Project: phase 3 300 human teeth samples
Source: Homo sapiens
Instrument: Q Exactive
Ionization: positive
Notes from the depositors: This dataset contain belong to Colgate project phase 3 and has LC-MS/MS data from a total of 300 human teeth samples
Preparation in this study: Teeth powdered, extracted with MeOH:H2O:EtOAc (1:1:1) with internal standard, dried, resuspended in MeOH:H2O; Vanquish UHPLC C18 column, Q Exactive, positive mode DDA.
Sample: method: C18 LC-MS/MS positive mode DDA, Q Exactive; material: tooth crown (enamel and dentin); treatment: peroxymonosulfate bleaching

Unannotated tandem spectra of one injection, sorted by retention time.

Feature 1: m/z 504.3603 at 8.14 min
LARGE | 347.177
MEDIUM | 291.115
SMALL | 90.945	348.181
